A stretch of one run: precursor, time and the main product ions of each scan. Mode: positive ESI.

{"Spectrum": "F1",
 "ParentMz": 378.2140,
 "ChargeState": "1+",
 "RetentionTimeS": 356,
 "x": [97.0569, 99.0779, 113.1026, 115.0689, 123.1285, 141.1310, 248.2154, 290.2805, 317.8175, 319.0101, 337.2097, 343.1883, 360.2706, 361.2270],
 "height": [25.8, 41.3, 25.2, 40.2, 23.9, 24.7, 15.3, 16.7, 15.4, 15.8, 16.5, 32.4, 100.0, 47.8]}

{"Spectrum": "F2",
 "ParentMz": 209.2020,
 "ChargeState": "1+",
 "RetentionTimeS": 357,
 "x": [113.0112, 121.1543, 139.0851, 149.0399, 151.1265, 163.1622, 165.1065, 167.0684, 173.2237, 177.1843, 181.1309, 182.1810, 191.1183, 192.1809],
 "height": [8.5, 5.2, 18.4, 31.1, 18.2, 11.7, 3.7, 35.2, 7.3, 5.4, 6.5, 16.9, 100.0, 14.3]}

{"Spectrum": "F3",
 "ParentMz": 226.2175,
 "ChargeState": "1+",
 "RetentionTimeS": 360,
 "x": [100.0945, 116.0750, 123.1506, 127.1057, 141.1173, 143.9976, 150.1983, 152.1849, 166.0311, 167.1696, 169.1505, 184.1762, 208.1910, 209.0738],
 "height": [100.0, 4.2, 12.9, 5.3, 51.0, 6.7, 22.5, 5.3, 44.7, 99.7, 4.5, 10.8, 54.3, 21.2]}

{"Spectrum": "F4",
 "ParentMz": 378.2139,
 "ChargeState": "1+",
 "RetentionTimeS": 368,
 "x": [97.0646, 99.0441, 101.0602, 113.0600, 115.0756, 123.0810, 141.0918, 180.1403, 254.9676, 266.8470, 295.6809, 352.3355, 358.0280, 360.2320],
 "height": [75.0, 100.0, 42.0, 67.1, 71.1, 76.0, 47.4, 33.0, 32.3, 30.7, 34.1, 30.3, 33.8, 42.9]}

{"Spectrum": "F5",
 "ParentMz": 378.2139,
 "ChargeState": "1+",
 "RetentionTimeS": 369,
 "x": [97.0647, 99.0744, 111.0893, 113.1026, 115.1023, 137.1651, 157.0472, 247.9921, 319.2913, 337.2232, 343.2566, 346.2213, 360.2521, 361.1483],
 "height": [18.6, 24.8, 19.0, 17.6, 14.9, 13.5, 15.5, 27.0, 14.5, 14.2, 27.2, 12.3, 100.0, 82.3]}

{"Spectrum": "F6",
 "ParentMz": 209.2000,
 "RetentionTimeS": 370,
 "x": [113.1212, 121.1474, 133.1159, 135.1620, 149.0521, 151.1535, 152.1802, 163.1998, 167.1008, 177.1368, 181.1871, 182.2141, 191.1099, 192.1933],
 "height": [5.3, 6.1, 4.5, 6.6, 28.4, 13.3, 21.1, 11.8, 42.3, 4.2, 8.4, 34.5, 100.0, 7.9]}

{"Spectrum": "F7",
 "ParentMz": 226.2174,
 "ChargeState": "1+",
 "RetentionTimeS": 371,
 "x": [100.1380, 136.1683, 138.1843, 141.0867, 155.1540, 166.0899, 167.1524, 170.1240, 180.2018, 182.1360, 184.2000, 190.2305, 208.1722, 209.1187],
 "height": [98.2, 10.0, 6.8, 64.1, 9.8, 53.3, 100.0, 6.3, 9.2, 5.7, 6.2, 7.2, 98.7, 9.9]}

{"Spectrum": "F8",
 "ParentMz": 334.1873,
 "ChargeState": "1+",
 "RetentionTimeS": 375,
 "x": [97.0924, 99.1382, 101.0683, 109.1242, 113.1105, 115.0308, 123.0179, 149.0605, 167.1686, 169.0803, 171.0674, 316.2006, 317.1425, 334.1829],
 "height": [31.4, 23.2, 40.1, 20.1, 25.6, 25.6, 18.5, 27.7, 17.3, 34.4, 42.6, 39.4, 100.0, 56.6]}

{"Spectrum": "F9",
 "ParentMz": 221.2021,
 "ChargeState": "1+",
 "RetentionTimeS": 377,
 "x": [109.0963, 111.1099, 113.1522, 123.0595, 125.0942, 161.1805, 163.1751, 165.1753, 175.0714, 177.1489, 179.1877, 193.1801, 203.0907, 204.1962],
 "height": [10.1, 7.5, 11.9, 7.7, 9.5, 11.0, 22.4, 11.4, 21.0, 8.5, 24.5, 14.0, 100.0, 13.8]}

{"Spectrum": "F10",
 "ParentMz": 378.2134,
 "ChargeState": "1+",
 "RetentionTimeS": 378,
 "x": [97.0649, 99.0445, 101.0603, 113.0594, 115.0765, 115.1540, 123.0814, 131.0696, 141.0915, 213.9388, 255.2055, 268.8137, 355.1315, 360.2956],
 "height": [73.8, 100.0, 51.9, 51.7, 54.1, 31.9, 81.0, 46.7, 75.9, 32.5, 42.7, 30.0, 37.4, 60.4]}

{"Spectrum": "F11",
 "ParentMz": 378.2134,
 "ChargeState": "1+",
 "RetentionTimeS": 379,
 "x": [97.1106, 99.1140, 111.0974, 113.0840, 114.9858, 141.0777, 142.1265, 157.0538, 248.1269, 317.9777, 320.2066, 343.2592, 360.2762, 361.2110],
 "height": [30.6, 22.4, 26.1, 15.6, 26.5, 14.4, 16.5, 15.8, 17.0, 13.3, 20.6, 18.6, 100.0, 56.9]}

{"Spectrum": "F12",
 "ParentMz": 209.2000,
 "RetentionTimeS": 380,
 "x": [120.9935, 123.1445, 124.1102, 135.1736, 139.1622, 149.0820, 151.1650, 152.1654, 167.0291, 173.1511, 177.1947, 182.1448, 191.0867, 192.2097],
 "height": [5.1, 5.8, 3.9, 10.0, 24.0, 35.5, 16.5, 21.0, 39.7, 3.3, 2.8, 34.7, 100.0, 11.8]}

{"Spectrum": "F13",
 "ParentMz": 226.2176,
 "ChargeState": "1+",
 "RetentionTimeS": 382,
 "x": [127.1401, 136.0947, 137.1224, 141.1014, 150.1355, 166.1534, 167.1839, 169.1456, 182.1382, 184.2191, 190.1769, 208.1191, 209.1084, 226.2196],
 "height": [0.7, 0.7, 1.1, 13.0, 3.4, 10.9, 22.0, 0.7, 0.8, 2.3, 0.9, 14.3, 4.3, 100.0]}

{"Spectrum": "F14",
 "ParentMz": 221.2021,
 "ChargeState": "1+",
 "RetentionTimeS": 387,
 "x": [109.1278, 113.1490, 125.0755, 137.1765, 151.1992, 161.1840, 163.1695, 165.1164, 175.1951, 177.1666, 179.1180, 193.0649, 203.2114, 204.1754],
 "height": [7.4, 5.1, 5.0, 6.7, 5.8, 17.8, 18.8, 6.0, 23.3, 4.9, 13.9, 12.7, 100.0, 13.2]}

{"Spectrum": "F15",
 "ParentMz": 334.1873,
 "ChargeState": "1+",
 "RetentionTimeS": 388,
 "x": [97.0086, 99.0930, 101.0033, 109.0565, 111.0901, 113.0263, 115.1082, 123.0975, 149.0876, 167.1924, 169.0973, 171.0583, 316.2871, 317.1342],
 "height": [42.6, 21.7, 47.6, 22.7, 21.7, 30.3, 29.4, 19.5, 21.2, 20.0, 34.0, 50.3, 40.5, 100.0]}

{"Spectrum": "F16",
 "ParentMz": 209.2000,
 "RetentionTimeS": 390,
 "x": [113.0402, 121.1596, 123.1184, 124.1181, 135.0550, 139.1788, 149.0593, 151.1870, 153.1771, 163.2112, 167.1627, 173.2097, 181.1768, 191.1065],
 "height": [6.4, 5.2, 4.4, 6.1, 8.3, 16.9, 41.1, 13.9, 13.8, 9.0, 37.2, 4.9, 6.8, 100.0]}

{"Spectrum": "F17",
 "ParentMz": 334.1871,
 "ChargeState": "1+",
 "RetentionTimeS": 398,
 "x": [99.1109, 101.0641, 113.0421, 115.1562, 123.1339, 141.1357, 149.0801, 156.9992, 167.1834, 169.0756, 171.1171, 299.1358, 316.3260, 317.1732],
 "height": [21.7, 45.5, 25.8, 25.5, 13.5, 14.3, 21.6, 15.0, 21.9, 29.9, 54.4, 23.3, 45.1, 100.0]}

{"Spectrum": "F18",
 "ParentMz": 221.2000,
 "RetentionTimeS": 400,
 "x": [125.1172, 133.0512, 136.0377, 151.1975, 161.1854, 162.1156, 163.1017, 164.1932, 165.2041, 177.1145, 179.1795, 193.2072, 203.1245, 204.1890],
 "height": [8.2, 6.8, 6.9, 4.5, 22.7, 5.8, 19.5, 12.2, 10.4, 8.8, 13.4, 5.6, 100.0, 13.9]}

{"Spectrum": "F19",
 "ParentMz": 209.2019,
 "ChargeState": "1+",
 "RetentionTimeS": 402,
 "x": [121.1461, 125.1627, 127.1386, 133.1177, 135.0924, 139.1523, 149.0681, 151.1550, 163.1814, 166.1829, 167.0868, 173.1211, 181.1963, 191.1380],
 "height": [10.6, 2.6, 2.1, 3.1, 8.4, 21.0, 34.3, 11.7, 9.5, 6.1, 28.4, 4.4, 6.0, 100.0]}

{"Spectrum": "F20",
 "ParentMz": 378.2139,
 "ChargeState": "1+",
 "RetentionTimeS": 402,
 "x": [97.0656, 99.0446, 101.0601, 111.0812, 113.0600, 115.0762, 123.0814, 141.0915, 182.8507, 262.0453, 276.0153, 320.3393, 360.1200, 360.2585],
 "height": [100.0, 96.2, 41.5, 41.7, 74.8, 48.1, 87.8, 65.2, 39.6, 46.7, 35.8, 38.2, 46.3, 89.5]}

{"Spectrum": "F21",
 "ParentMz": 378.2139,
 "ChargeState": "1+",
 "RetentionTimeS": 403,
 "x": [99.0785, 113.1092, 115.0914, 123.1352, 157.1900, 248.1350, 290.2924, 315.1785, 318.1105, 320.3661, 337.2398, 343.1801, 360.2615, 361.1577],
 "height": [20.4, 36.9, 33.6, 23.8, 15.8, 23.2, 25.3, 15.8, 21.3, 21.8, 19.5, 33.2, 100.0, 86.1]}

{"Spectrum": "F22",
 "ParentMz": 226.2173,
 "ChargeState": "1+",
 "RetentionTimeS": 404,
 "x": [100.1105, 123.0369, 141.1337, 150.0065, 155.1230, 166.1413, 168.1736, 169.1084, 180.1699, 184.0626, 190.2224, 198.1938, 208.1977, 209.2291],
 "height": [100.0, 11.8, 37.9, 19.6, 5.0, 54.0, 12.2, 6.8, 8.3, 6.3, 5.5, 4.7, 49.9, 17.8]}

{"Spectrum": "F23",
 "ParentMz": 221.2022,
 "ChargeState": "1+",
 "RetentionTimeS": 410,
 "x": [109.0704, 121.1046, 125.1525, 133.0987, 137.1526, 147.1200, 151.1439, 161.1703, 163.1949, 175.0924, 179.1689, 193.1393, 203.1201, 204.0306],
 "height": [6.6, 7.6, 11.6, 4.5, 6.7, 5.4, 5.5, 18.3, 14.2, 30.7, 27.3, 15.9, 100.0, 19.5]}

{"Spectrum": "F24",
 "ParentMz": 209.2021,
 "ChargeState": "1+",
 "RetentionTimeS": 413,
 "x": [106.9199, 109.1426, 149.1104, 151.1159, 152.1524, 153.1245, 163.1759, 165.1988, 167.1364, 173.1918, 177.2248, 181.0553, 191.1229],
 "height": [2.1, 2.1, 43.2, 14.3, 17.0, 14.8, 11.8, 7.5, 31.8, 2.1, 4.8, 4.9, 100.0]}

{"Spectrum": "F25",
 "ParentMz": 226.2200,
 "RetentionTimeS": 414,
 "x": [100.1067, 123.0978, 126.1356, 136.1549, 141.1510, 150.1933, 166.0711, 167.1481, 168.1218, 169.1670, 184.1763, 192.1762, 208.1576, 209.2064],
 "height": [100.0, 12.5, 5.0, 4.3, 34.6, 18.0, 48.6, 67.5, 13.1, 5.6, 8.7, 8.5, 53.8, 16.8]}

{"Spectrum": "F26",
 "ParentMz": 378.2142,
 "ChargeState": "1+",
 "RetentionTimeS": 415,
 "x": [97.0645, 99.0443, 101.0598, 115.0756, 123.0812, 129.0575, 141.0914, 141.1651, 143.8410, 190.8953, 222.8883],
 "height": [86.5, 83.5, 77.4, 56.8, 100.0, 32.2, 58.7, 32.0, 27.4, 33.0, 28.8]}

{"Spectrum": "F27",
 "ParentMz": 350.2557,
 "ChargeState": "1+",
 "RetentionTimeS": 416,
 "x": [115.0941, 117.0735, 133.1049, 135.0842, 143.0894, 171.1207, 218.1580, 350.2559],
 "height": [13.0, 2.9, 8.1, 3.9, 14.1, 100.0, 7.6, 8.6]}

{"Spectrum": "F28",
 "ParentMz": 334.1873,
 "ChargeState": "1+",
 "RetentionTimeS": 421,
 "x": [97.0871, 99.0138, 101.0690, 109.1254, 113.0910, 115.0423, 123.1665, 140.9207, 149.0886, 169.1273, 171.1253, 299.1428, 316.2950, 317.1408],
 "height": [31.4, 14.4, 32.0, 15.7, 26.0, 24.6, 15.1, 15.0, 24.8, 23.3, 36.3, 19.1, 31.6, 100.0]}

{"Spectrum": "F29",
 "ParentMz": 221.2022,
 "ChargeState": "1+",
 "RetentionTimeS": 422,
 "x": [113.0342, 125.0613, 149.1799, 151.1696, 162.1131, 163.1830, 175.2241, 177.2040, 180.1603, 185.1228, 193.1696, 203.1438, 204.1238],
 "height": [4.9, 5.2, 2.1, 4.0, 6.4, 13.8, 18.8, 4.2, 2.4, 2.2, 6.6, 100.0, 10.7]}

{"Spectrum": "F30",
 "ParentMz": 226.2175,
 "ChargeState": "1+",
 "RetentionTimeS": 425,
 "x": [86.0667, 100.1206, 123.0820, 127.1520, 141.1123, 150.1454, 166.0967, 167.1340, 168.1839, 169.2177, 180.1710, 184.1247, 208.1259, 209.2573],
 "height": [77.5, 100.0, 23.1, 4.8, 61.9, 13.8, 55.2, 79.7, 14.5, 6.7, 8.9, 7.5, 35.1, 22.8]}

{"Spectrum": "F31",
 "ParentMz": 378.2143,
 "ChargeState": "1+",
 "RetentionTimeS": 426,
 "x": [94.9027, 97.0650, 99.0441, 101.0598, 113.0606, 115.0755, 123.0807, 141.0917, 280.0582, 282.7478, 360.1878, 360.2457, 360.2988, 376.2145],
 "height": [36.2, 100.0, 93.4, 49.7, 46.8, 57.6, 89.7, 54.4, 46.6, 40.3, 36.4, 47.3, 57.0, 40.1]}

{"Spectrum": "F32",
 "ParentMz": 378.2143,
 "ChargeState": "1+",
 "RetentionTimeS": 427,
 "x": [99.1389, 111.0506, 113.0960, 114.9797, 123.1381, 141.1233, 157.2066, 195.0151, 248.2092, 318.1964, 342.1390, 343.2012, 360.1411, 361.1773],
 "height": [23.8, 14.2, 15.0, 20.0, 16.0, 16.3, 14.2, 15.0, 16.3, 14.7, 23.2, 17.9, 100.0, 66.1]}

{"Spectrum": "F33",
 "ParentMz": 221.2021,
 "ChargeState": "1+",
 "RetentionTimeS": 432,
 "x": [113.1268, 121.1589, 123.1300, 125.1088, 133.1421, 147.0921, 161.2027, 163.1605, 175.1825, 177.1135, 179.1773, 193.2410, 203.1660, 204.1176],
 "height": [8.0, 6.6, 9.8, 5.5, 7.2, 6.4, 18.5, 20.0, 21.5, 8.8, 14.6, 17.6, 100.0, 11.8]}

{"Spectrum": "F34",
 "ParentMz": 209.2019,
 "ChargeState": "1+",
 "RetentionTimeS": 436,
 "x": [100.0791, 123.0542, 124.1402, 135.1584, 139.1263, 149.0298, 151.1561, 153.1469, 163.0737, 167.1638, 173.1871, 182.2204, 191.0989, 192.2049],
 "height": [14.9, 5.7, 5.6, 7.7, 18.2, 31.5, 13.0, 19.0, 11.9, 32.5, 4.5, 53.2, 100.0, 17.2]}

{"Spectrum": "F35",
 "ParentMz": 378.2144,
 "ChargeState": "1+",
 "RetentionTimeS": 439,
 "x": [97.0649, 99.0441, 101.0596, 111.0818, 115.0764, 123.0815, 130.0029, 141.0911, 141.1081, 262.0492, 280.0597, 343.7361, 360.1132, 360.2145],
 "height": [54.9, 100.0, 59.5, 44.5, 48.5, 56.2, 35.2, 50.5, 37.8, 47.6, 49.9, 36.2, 56.1, 45.3]}

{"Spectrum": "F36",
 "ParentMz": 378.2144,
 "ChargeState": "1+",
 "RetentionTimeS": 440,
 "x": [99.1044, 113.1279, 115.0411, 141.1299, 157.0215, 195.1458, 248.1485, 318.1095, 319.2025, 320.1049, 342.4174, 343.4250, 360.2251, 361.2087],
 "height": [27.2, 20.9, 19.1, 15.2, 19.5, 14.4, 14.6, 15.0, 18.8, 16.0, 16.0, 15.9, 100.0, 71.7]}

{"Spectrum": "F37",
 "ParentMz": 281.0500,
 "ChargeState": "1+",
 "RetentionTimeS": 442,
 "x": [123.1379, 151.0638, 182.2325, 193.0878, 205.1765, 207.1215, 209.1090, 217.2039, 221.2494, 223.2433, 235.1390, 239.1259, 245.2290, 263.1773],
 "height": [11.7, 4.3, 4.0, 9.8, 4.6, 10.6, 3.7, 5.2, 21.1, 12.3, 14.5, 5.4, 17.5, 100.0]}

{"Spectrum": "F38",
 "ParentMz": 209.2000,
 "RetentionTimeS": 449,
 "x": [100.0922, 124.1470, 135.1418, 139.0864, 149.0494, 151.1681, 152.1869, 153.1644, 163.1275, 167.0790, 181.1449, 182.1997, 191.0678, 192.2068],
 "height": [10.3, 7.4, 7.7, 27.6, 36.6, 12.9, 25.3, 15.1, 10.7, 44.8, 6.9, 68.1, 100.0, 11.7]}

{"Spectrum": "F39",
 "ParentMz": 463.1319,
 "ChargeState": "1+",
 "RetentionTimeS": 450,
 "x": [97.1162, 291.3137, 343.1311, 363.1546, 365.4348, 375.2869, 403.1685, 405.0507, 419.1179, 427.4062, 428.2908, 445.2340, 446.2437, 454.6836],
 "height": [5.3, 6.4, 6.9, 4.6, 5.0, 11.0, 38.5, 20.8, 12.5, 16.4, 8.9, 100.0, 30.0, 10.4]}

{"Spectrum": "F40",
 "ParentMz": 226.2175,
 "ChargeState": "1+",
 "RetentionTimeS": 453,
 "x": [123.1357, 140.0845, 141.1821, 150.1548, 152.1020, 166.0766, 167.1764, 168.2087, 169.1332, 184.1838, 190.1599, 208.1471, 209.1987, 226.2204],
 "height": [3.6, 2.7, 13.7, 4.4, 1.7, 12.7, 20.3, 2.8, 2.3, 2.1, 1.2, 10.9, 5.6, 100.0]}

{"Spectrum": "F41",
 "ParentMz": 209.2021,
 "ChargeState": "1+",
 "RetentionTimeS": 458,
 "x": [113.0673, 125.1450, 135.1040, 139.0865, 149.1031, 151.1585, 153.1198, 163.0971, 167.0770, 181.1712, 182.1782, 191.1007, 192.1799, 209.2039],
 "height": [3.3, 2.5, 3.3, 12.3, 15.8, 4.1, 3.7, 6.4, 17.2, 3.0, 17.8, 40.3, 7.4, 100.0]}

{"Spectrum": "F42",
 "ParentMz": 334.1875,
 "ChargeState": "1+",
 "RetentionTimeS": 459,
 "x": [97.0804, 99.1133, 101.0932, 108.9828, 113.1357, 115.0499, 141.1219, 149.0061, 157.1271, 169.1411, 171.0663, 299.1968, 316.1712, 317.1773],
 "height": [37.4, 20.5, 35.8, 22.5, 31.9, 36.0, 16.3, 26.0, 16.8, 31.8, 44.9, 21.8, 40.6, 100.0]}

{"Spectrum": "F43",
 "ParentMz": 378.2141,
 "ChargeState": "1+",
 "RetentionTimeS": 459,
 "x": [90.8617, 97.0655, 99.0449, 101.0600, 101.9022, 113.0598, 122.1579, 123.0811, 151.0766, 164.1069, 170.8223, 212.9351, 320.9467, 355.0618],
 "height": [38.5, 62.7, 100.0, 64.6, 36.9, 83.6, 38.0, 57.6, 41.7, 41.4, 33.0, 38.7, 32.3, 34.5]}

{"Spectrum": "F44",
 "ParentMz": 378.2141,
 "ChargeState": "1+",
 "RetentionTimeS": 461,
 "x": [99.0557, 113.0825, 115.0628, 157.0811, 195.1264, 196.1756, 248.2414, 293.2008, 318.0523, 320.2138, 342.3124, 343.2248, 360.3342, 361.2314],
 "height": [44.7, 24.1, 36.1, 23.1, 27.5, 24.4, 21.8, 20.6, 45.0, 18.9, 25.4, 36.0, 100.0, 77.3]}

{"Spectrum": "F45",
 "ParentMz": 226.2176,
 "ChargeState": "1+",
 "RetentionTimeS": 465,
 "x": [86.1002, 100.1145, 123.0570, 124.1066, 141.1047, 148.0535, 150.1703, 166.0189, 167.1572, 168.2169, 169.1430, 194.2419, 208.1852, 209.1284],
 "height": [79.0, 96.9, 27.9, 5.4, 58.9, 4.2, 24.3, 65.6, 100.0, 24.6, 12.7, 3.9, 58.6, 22.4]}

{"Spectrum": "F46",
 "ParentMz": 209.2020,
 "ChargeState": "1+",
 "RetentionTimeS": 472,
 "x": [113.1343, 123.1052, 124.1444, 139.1489, 149.0658, 151.1792, 153.1754, 163.2126, 166.9599, 173.2080, 181.1488, 191.1229, 192.1774, 209.1988],
 "height": [2.8, 4.0, 4.4, 12.4, 11.9, 7.5, 4.6, 6.0, 17.2, 1.4, 4.0, 46.0, 6.1, 100.0]}

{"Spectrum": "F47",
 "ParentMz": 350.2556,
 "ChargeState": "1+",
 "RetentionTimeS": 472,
 "x": [115.0941, 117.0733, 133.1049, 135.0842, 143.0893, 171.1206, 218.1579, 350.2555],
 "height": [13.2, 2.5, 7.7, 4.7, 13.5, 100.0, 7.6, 9.1]}

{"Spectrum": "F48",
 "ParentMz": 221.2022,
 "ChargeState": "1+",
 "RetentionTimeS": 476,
 "x": [111.1033, 113.0934, 125.1258, 147.0460, 161.2020, 163.1516, 165.1789, 175.1068, 177.0630, 179.1105, 185.1841, 193.1142, 203.2216, 204.2020],
 "height": [4.4, 11.3, 7.9, 4.6, 22.8, 18.7, 8.6, 14.4, 5.2, 20.5, 4.6, 18.5, 100.0, 9.3]}

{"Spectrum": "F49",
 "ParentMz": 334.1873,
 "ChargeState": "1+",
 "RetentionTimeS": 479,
 "x": [97.0636, 99.1379, 109.0869, 113.0652, 115.1276, 141.1469, 149.1723, 167.1378, 169.1197, 171.1324, 257.2216, 299.2216, 316.2285, 317.1294],
 "height": [31.4, 16.4, 24.7, 28.4, 24.1, 12.1, 21.5, 21.5, 29.6, 41.6, 19.9, 13.9, 27.6, 100.0]}

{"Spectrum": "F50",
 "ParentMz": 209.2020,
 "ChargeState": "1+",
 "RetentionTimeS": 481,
 "x": [83.1175, 100.0775, 109.0641, 113.0846, 127.1365, 135.1755, 139.1022, 149.0384, 151.1084, 152.1965, 153.1476, 166.9755, 191.1111, 192.2182],
 "height": [3.6, 14.0, 3.0, 8.9, 2.2, 2.8, 22.4, 33.8, 8.5, 23.0, 12.7, 49.2, 100.0, 13.1]}

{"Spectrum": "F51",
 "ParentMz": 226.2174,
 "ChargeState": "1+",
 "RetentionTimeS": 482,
 "x": [100.1348, 126.0971, 136.1666, 141.0839, 165.1826, 166.1504, 167.1337, 169.1206, 180.2125, 181.1202, 182.0958, 190.0931, 208.1587, 209.0931],
 "height": [82.5, 4.2, 7.5, 62.1, 4.8, 66.4, 100.0, 4.2, 6.5, 3.9, 3.7, 3.4, 55.9, 13.3]}

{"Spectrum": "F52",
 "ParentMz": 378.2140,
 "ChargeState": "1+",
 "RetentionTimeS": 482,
 "x": [97.0647, 99.0444, 101.9832, 113.0595, 115.0756, 123.0808, 138.0920, 155.1068, 190.8242, 199.9002, 318.2134, 332.3254, 356.8501, 360.1895],
 "height": [55.9, 100.0, 31.1, 69.1, 51.2, 62.9, 36.0, 34.6, 30.6, 31.8, 39.1, 34.0, 45.6, 30.2]}

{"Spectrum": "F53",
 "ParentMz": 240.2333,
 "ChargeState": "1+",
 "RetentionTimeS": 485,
 "x": [86.1166, 100.1389, 123.1467, 123.9868, 140.1657, 168.2000, 178.2022, 180.1843, 181.2325, 182.2238, 194.1538, 198.2383, 222.1515, 223.1858],
 "height": [13.6, 100.0, 9.0, 4.7, 6.6, 9.5, 5.7, 14.9, 81.9, 10.2, 7.2, 11.8, 36.4, 10.7]}

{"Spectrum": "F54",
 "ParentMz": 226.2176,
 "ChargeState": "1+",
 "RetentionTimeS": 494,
 "x": [123.0956, 141.1400, 142.1332, 152.1544, 155.1934, 166.1617, 167.1914, 168.1201, 169.0783, 180.1860, 184.2242, 194.2273, 208.2320, 209.2347],
 "height": [34.4, 60.7, 6.4, 5.9, 7.1, 83.7, 100.0, 14.8, 19.3, 14.4, 15.3, 4.9, 75.7, 21.7]}

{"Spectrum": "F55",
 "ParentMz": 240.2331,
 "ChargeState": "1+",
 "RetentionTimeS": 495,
 "x": [100.1055, 111.1205, 113.0774, 123.1599, 133.0450, 140.1871, 151.9757, 168.1864, 180.0019, 182.1609, 198.2177, 222.1211, 223.2542, 240.2321],
 "height": [19.7, 0.8, 1.3, 2.5, 0.9, 0.9, 2.0, 0.9, 3.4, 2.2, 1.3, 6.4, 3.2, 100.0]}

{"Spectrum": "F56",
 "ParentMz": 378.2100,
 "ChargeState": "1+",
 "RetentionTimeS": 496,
 "x": [99.0446, 99.9395, 113.0600, 115.0757, 141.0916, 142.1000, 159.9001, 171.9015, 194.9754, 318.2067, 327.9304, 360.2277],
 "height": [95.5, 52.0, 100.0, 84.5, 93.9, 68.3, 53.3, 52.4, 72.0, 79.6, 58.3, 73.3]}

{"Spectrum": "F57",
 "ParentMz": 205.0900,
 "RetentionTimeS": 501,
 "x": [95.1282, 104.0126, 142.9754, 144.0342, 145.0903, 146.1926, 147.1420, 149.0612, 159.1329, 163.1560, 169.0565, 173.0912, 177.1203, 187.1076],
 "height": [6.4, 3.8, 4.9, 6.9, 12.1, 5.0, 29.2, 100.0, 17.3, 66.0, 6.3, 11.6, 22.8, 41.7]}

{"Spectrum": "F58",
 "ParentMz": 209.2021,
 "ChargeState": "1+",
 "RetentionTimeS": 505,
 "x": [100.1255, 113.0884, 121.1210, 124.0810, 133.1752, 137.1370, 139.1191, 149.0891, 151.0902, 167.0557, 182.1885, 191.0669, 192.1669, 209.2029],
 "height": [4.4, 2.3, 2.0, 3.6, 2.0, 2.0, 7.9, 14.8, 7.0, 16.7, 13.8, 46.5, 6.5, 100.0]}

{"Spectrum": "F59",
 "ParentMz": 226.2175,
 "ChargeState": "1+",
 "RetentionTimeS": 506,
 "x": [123.1504, 126.1149, 141.1245, 166.2024, 167.2032, 169.1643, 180.2226, 184.1852, 191.2174, 194.1886, 198.1889, 208.2367, 209.2386, 226.2144],
 "height": [3.8, 1.0, 10.9, 15.2, 19.8, 1.6, 2.0, 2.6, 0.9, 0.8, 1.5, 15.9, 5.0, 100.0]}

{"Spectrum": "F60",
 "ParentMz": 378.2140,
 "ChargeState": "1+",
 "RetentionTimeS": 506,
 "x": [99.0443, 113.0593, 115.0747, 123.0802, 141.0922, 176.8852, 318.2079, 356.3626, 360.1071],
 "height": [100.0, 70.8, 71.6, 59.6, 68.1, 53.3, 64.7, 51.8, 66.6]}

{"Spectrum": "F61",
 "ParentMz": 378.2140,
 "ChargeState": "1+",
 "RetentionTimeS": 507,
 "x": [99.0707, 113.1305, 115.1395, 123.1296, 125.0149, 157.0475, 195.2366, 293.0890, 318.1361, 319.1861, 320.0701, 343.2273, 360.2547, 361.2018],
 "height": [14.5, 24.0, 21.1, 15.0, 15.1, 15.4, 13.7, 19.5, 35.3, 13.0, 18.6, 14.1, 100.0, 94.5]}

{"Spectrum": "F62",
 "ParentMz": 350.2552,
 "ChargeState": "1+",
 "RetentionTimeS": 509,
 "x": [115.1381, 143.1178, 144.1166, 171.1213, 218.1368, 332.2184, 333.1648, 350.2506],
 "height": [2.8, 5.6, 5.1, 100.0, 89.7, 8.4, 5.9, 45.3]}

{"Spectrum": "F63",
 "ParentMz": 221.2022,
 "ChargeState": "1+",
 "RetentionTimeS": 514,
 "x": [109.1244, 110.9945, 133.1381, 136.8890, 152.1107, 159.1153, 161.1068, 163.1830, 165.1170, 175.1198, 177.1542, 179.0908, 203.1169, 204.1903],
 "height": [6.2, 4.7, 7.3, 5.0, 5.6, 7.5, 18.2, 14.7, 7.7, 18.6, 14.1, 16.4, 100.0, 7.0]}

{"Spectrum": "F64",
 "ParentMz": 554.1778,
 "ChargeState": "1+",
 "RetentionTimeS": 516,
 "x": [371.0286, 424.2645, 469.1844, 480.2509, 494.2425, 495.3879, 496.2525, 508.4549, 510.3128, 511.1836, 519.3788, 535.2242, 536.2990, 537.3708],
 "height": [55.1, 6.5, 9.6, 6.0, 18.0, 12.4, 15.8, 8.5, 8.1, 14.9, 17.5, 15.0, 46.6, 100.0]}

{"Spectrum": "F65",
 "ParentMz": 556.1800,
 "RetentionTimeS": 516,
 "x": [98.0843, 133.0858, 177.1126, 204.2605, 259.2330, 347.8503, 511.3946, 512.1609, 530.5332],
 "height": [37.3, 100.0, 58.9, 42.9, 40.1, 42.5, 36.9, 53.9, 45.8]}

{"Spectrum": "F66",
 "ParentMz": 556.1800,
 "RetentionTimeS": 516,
 "x": [325.3367, 371.2806, 373.1236, 471.1330, 493.1976, 495.5598, 496.3725, 497.1906, 498.3422, 521.3945, 537.5479, 538.4526, 539.4016, 547.9454],
 "height": [4.9, 16.4, 5.9, 7.9, 5.2, 6.3, 11.4, 7.5, 8.4, 11.4, 12.5, 20.3, 100.0, 5.4]}

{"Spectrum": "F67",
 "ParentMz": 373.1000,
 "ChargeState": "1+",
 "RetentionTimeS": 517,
 "x": [149.0454, 210.1264, 266.9986, 267.9987, 268.9971, 283.0493, 283.2646, 285.0112, 286.0108, 287.0078, 301.0598, 341.0365, 353.6747, 357.0688],
 "height": [4.7, 2.3, 13.1, 6.9, 49.0, 10.3, 5.4, 31.9, 15.0, 100.0, 8.6, 2.9, 2.4, 73.4]}

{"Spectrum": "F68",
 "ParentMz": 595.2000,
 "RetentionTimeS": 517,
 "x": [90.8735, 94.9438, 181.0868, 219.7786, 269.8491, 271.9530, 341.8489, 529.8930, 547.8249],
 "height": [73.8, 100.0, 99.9, 72.5, 78.5, 90.0, 72.8, 75.7, 78.2]}

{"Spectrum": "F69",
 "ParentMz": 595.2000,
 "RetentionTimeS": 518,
 "x": [365.2755, 445.1368, 465.1770, 507.3086, 510.0326, 534.5545, 535.3330, 536.2853, 537.3414, 551.1523, 576.5452, 577.3387, 578.2644, 586.9911],
 "height": [19.2, 18.7, 21.3, 16.6, 19.5, 19.5, 41.3, 25.1, 62.4, 31.8, 27.3, 100.0, 19.5, 17.8]}

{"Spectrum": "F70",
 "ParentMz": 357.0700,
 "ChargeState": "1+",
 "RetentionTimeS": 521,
 "x": [209.1269, 225.0716, 266.9990, 268.0431, 268.9969, 270.0804, 285.0911, 286.2358, 287.0684, 296.3206, 297.2111, 311.2800, 321.1649, 339.1951],
 "height": [9.6, 12.8, 28.8, 40.7, 100.0, 8.9, 11.3, 12.1, 19.7, 12.4, 21.6, 10.9, 13.7, 47.6]}

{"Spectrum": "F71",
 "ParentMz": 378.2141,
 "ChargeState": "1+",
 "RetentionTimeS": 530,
 "x": [97.0653, 99.0447, 100.8856, 111.0684, 111.0801, 112.9917, 113.0594, 113.0987, 123.0816, 192.1544, 218.1960, 325.6536, 360.2589],
 "height": [100.0, 81.3, 38.8, 41.5, 56.5, 42.8, 56.4, 45.0, 52.1, 38.9, 46.3, 44.1, 43.0]}

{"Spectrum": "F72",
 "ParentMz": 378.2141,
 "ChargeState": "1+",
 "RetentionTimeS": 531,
 "x": [97.1278, 99.0443, 111.0584, 115.1094, 122.9865, 157.0825, 171.1631, 248.1404, 318.0998, 320.2498, 336.2959, 343.2033, 360.2254, 361.1827],
 "height": [19.2, 34.1, 17.5, 21.8, 16.1, 20.0, 18.6, 17.9, 31.5, 21.1, 21.4, 18.8, 76.7, 100.0]}

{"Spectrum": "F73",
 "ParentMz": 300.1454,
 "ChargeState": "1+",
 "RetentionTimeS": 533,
 "x": [138.0970, 169.1183, 236.9902, 240.1523, 241.1484, 254.2780, 259.1011, 264.2018, 265.1066, 272.3412, 282.1683, 283.2305],
 "height": [3.7, 5.4, 8.7, 8.2, 10.2, 7.3, 8.5, 6.7, 5.4, 8.0, 35.9, 100.0]}

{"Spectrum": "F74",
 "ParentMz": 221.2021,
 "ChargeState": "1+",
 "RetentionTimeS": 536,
 "x": [123.0967, 143.0845, 149.0018, 150.1973, 151.1960, 161.1721, 162.0245, 163.1668, 165.2075, 179.1815, 203.0761, 203.9386, 204.8363, 221.2008],
 "height": [1.5, 0.5, 1.0, 0.7, 1.3, 3.6, 1.1, 1.8, 2.4, 4.7, 20.3, 2.3, 0.5, 100.0]}

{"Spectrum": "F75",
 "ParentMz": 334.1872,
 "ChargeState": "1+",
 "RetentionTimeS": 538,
 "x": [97.0419, 99.0558, 101.0606, 109.1465, 113.0527, 115.1018, 123.1339, 149.1053, 167.0218, 169.1771, 171.0519, 299.2505, 316.1528, 317.1402],
 "height": [28.8, 26.0, 40.8, 20.5, 20.4, 25.3, 14.8, 19.7, 28.8, 21.2, 31.1, 29.6, 32.5, 100.0]}

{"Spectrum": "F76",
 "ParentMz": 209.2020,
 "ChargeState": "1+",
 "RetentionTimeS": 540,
 "x": [121.1325, 123.0063, 124.1434, 135.0889, 139.1344, 149.1229, 151.1074, 152.1560, 167.0635, 177.1605, 181.1457, 182.1771, 191.2219, 192.1912],
 "height": [6.5, 5.6, 12.3, 6.5, 24.2, 34.7, 15.4, 27.5, 41.5, 5.4, 8.7, 33.4, 100.0, 19.6]}

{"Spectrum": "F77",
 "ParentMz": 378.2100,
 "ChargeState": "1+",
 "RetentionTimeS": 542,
 "x": [97.0650, 99.0447, 100.0151, 113.0596, 115.0758, 283.2175, 348.0807],
 "height": [74.2, 100.0, 43.2, 67.3, 65.8, 36.3, 41.1]}

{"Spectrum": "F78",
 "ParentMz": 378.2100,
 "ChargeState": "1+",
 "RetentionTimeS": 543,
 "x": [99.1140, 113.0328, 115.1029, 123.1002, 142.1426, 157.1122, 248.1512, 293.0465, 297.0609, 318.1482, 319.2038, 343.2185, 360.1769, 361.2302],
 "height": [30.4, 28.6, 22.4, 21.3, 20.7, 20.4, 35.0, 22.8, 35.5, 30.9, 24.3, 25.3, 99.5, 100.0]}

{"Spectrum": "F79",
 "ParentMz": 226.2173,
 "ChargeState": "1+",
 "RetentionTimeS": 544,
 "x": [72.0372, 110.8438, 117.1270, 140.1363, 150.1099, 166.1783, 167.2047, 169.1757, 180.1820, 185.0418, 190.2273, 194.2050, 198.0939, 208.1283],
 "height": [4.2, 6.7, 3.3, 6.5, 38.7, 74.0, 100.0, 9.1, 2.8, 5.8, 3.7, 11.5, 5.4, 71.0]}

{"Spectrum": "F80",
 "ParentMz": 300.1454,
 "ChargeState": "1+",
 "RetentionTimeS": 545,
 "x": [127.1532, 194.1795, 211.1358, 212.1546, 225.1899, 238.0609, 240.2727, 241.1394, 242.0505, 254.2091, 255.1167, 265.0356, 282.1371, 283.1909],
 "height": [4.3, 3.6, 4.3, 6.7, 3.3, 6.0, 5.0, 11.4, 7.4, 7.8, 3.8, 8.1, 34.9, 100.0]}

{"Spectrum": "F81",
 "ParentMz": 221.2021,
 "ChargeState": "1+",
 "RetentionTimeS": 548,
 "x": [97.1301, 111.0667, 125.1233, 133.0419, 137.1379, 161.1315, 162.0181, 163.1216, 175.1288, 177.0855, 179.1786, 193.1735, 203.1196, 204.1081],
 "height": [4.8, 6.1, 12.0, 7.3, 4.4, 15.6, 5.2, 22.6, 18.5, 7.8, 11.4, 6.3, 100.0, 13.1]}

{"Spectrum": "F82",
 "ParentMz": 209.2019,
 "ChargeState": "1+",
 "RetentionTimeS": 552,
 "x": [113.1069, 124.0541, 139.1731, 149.0093, 151.1248, 152.1117, 153.1208, 163.1201, 167.1436, 168.1612, 181.2203, 182.1876, 191.0519, 192.1941],
 "height": [11.3, 8.3, 28.6, 45.8, 12.5, 21.9, 7.5, 8.9, 34.4, 5.4, 12.5, 37.1, 100.0, 20.0]}

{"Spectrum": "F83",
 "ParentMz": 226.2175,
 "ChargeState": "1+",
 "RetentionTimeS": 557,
 "x": [100.0883, 123.0887, 136.1040, 141.1676, 150.1663, 166.1221, 167.1648, 168.1303, 169.1884, 180.2277, 184.1437, 198.1522, 208.1720, 209.2662],
 "height": [68.0, 19.4, 5.9, 32.3, 29.2, 75.0, 100.0, 19.1, 6.5, 5.6, 12.7, 6.6, 55.6, 18.8]}

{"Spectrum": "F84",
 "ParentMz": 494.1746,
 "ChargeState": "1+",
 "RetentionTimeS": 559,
 "x": [409.1207, 420.2954, 431.0796, 433.1398, 434.2866, 435.1650, 436.1797, 445.1747, 447.4716, 451.0144, 459.1237, 475.4539, 476.3014, 477.2524],
 "height": [27.1, 19.0, 19.2, 23.9, 46.2, 33.7, 24.6, 42.6, 20.3, 20.8, 14.9, 49.0, 95.5, 100.0]}

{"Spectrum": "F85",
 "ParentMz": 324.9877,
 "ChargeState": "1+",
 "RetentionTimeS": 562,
 "x": [123.0436, 179.0827, 209.0396, 237.1696, 247.2018, 250.9815, 261.1510, 265.1633, 267.1564, 279.1168, 281.1070, 289.2561, 306.2266, 307.2335],
 "height": [13.2, 7.8, 12.0, 10.1, 7.9, 10.3, 7.9, 23.0, 29.4, 17.0, 8.6, 15.4, 16.5, 100.0]}

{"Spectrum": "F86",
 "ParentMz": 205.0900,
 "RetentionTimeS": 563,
 "x": [99.1373, 107.1132, 109.1359, 119.1038, 123.1433, 135.1432, 141.9595, 147.1951, 149.0996, 159.1872, 177.1415, 182.1396, 187.1697, 188.1783],
 "height": [2.1, 4.5, 10.1, 10.5, 8.8, 3.8, 3.6, 15.1, 100.0, 28.5, 42.9, 3.7, 98.3, 2.4]}

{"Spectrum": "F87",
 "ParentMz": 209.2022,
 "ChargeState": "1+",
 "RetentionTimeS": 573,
 "x": [124.1558, 135.0559, 139.1138, 147.0960, 149.1056, 151.1748, 152.1493, 163.1830, 167.0344, 173.1808, 177.1547, 181.2246, 182.1957, 191.1619],
 "height": [11.0, 3.3, 20.0, 3.9, 40.1, 12.1, 23.2, 15.4, 47.3, 5.6, 3.8, 8.3, 29.8, 100.0]}

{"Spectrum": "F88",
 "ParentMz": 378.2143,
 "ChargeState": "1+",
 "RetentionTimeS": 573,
 "x": [90.9639, 97.0653, 99.0444, 111.0441, 123.0809, 141.0912, 234.9902, 263.9356, 308.2753, 310.9820],
 "height": [49.4, 79.4, 100.0, 50.2, 64.6, 60.0, 45.9, 46.5, 56.0, 56.2]}

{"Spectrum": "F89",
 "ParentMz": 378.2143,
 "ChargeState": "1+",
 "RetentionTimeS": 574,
 "x": [85.1040, 97.0980, 99.0834, 115.0666, 157.1140, 248.2624, 293.0856, 315.2417, 318.0654, 337.1364, 342.1857, 343.2658, 360.1964, 361.1050],
 "height": [19.1, 20.1, 22.1, 21.6, 22.4, 24.6, 31.7, 18.6, 31.0, 18.6, 18.1, 24.4, 85.7, 100.0]}

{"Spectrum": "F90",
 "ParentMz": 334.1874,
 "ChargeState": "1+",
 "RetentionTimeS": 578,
 "x": [97.0510, 99.0735, 101.0222, 111.0721, 113.0305, 115.1206, 149.0681, 167.1150, 169.1280, 171.1290, 275.0657, 299.1235, 316.1836, 317.1058],
 "height": [31.3, 18.1, 33.0, 14.3, 26.7, 18.6, 26.1, 21.6, 23.0, 33.2, 13.3, 18.1, 42.4, 100.0]}

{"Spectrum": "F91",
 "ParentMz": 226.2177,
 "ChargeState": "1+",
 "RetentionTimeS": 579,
 "x": [86.0928, 122.0872, 126.0500, 128.1282, 140.1671, 150.1673, 166.0659, 167.1297, 169.1809, 173.1130, 180.1859, 185.1071, 208.1866, 209.1867],
 "height": [71.0, 8.4, 4.6, 4.0, 5.1, 45.7, 77.2, 100.0, 10.7, 3.7, 7.5, 5.0, 54.6, 27.8]}

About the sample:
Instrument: LTQ Velos ETD
Sample: method: lipidomics LC-MS/MS positive mode; run type: blank
Data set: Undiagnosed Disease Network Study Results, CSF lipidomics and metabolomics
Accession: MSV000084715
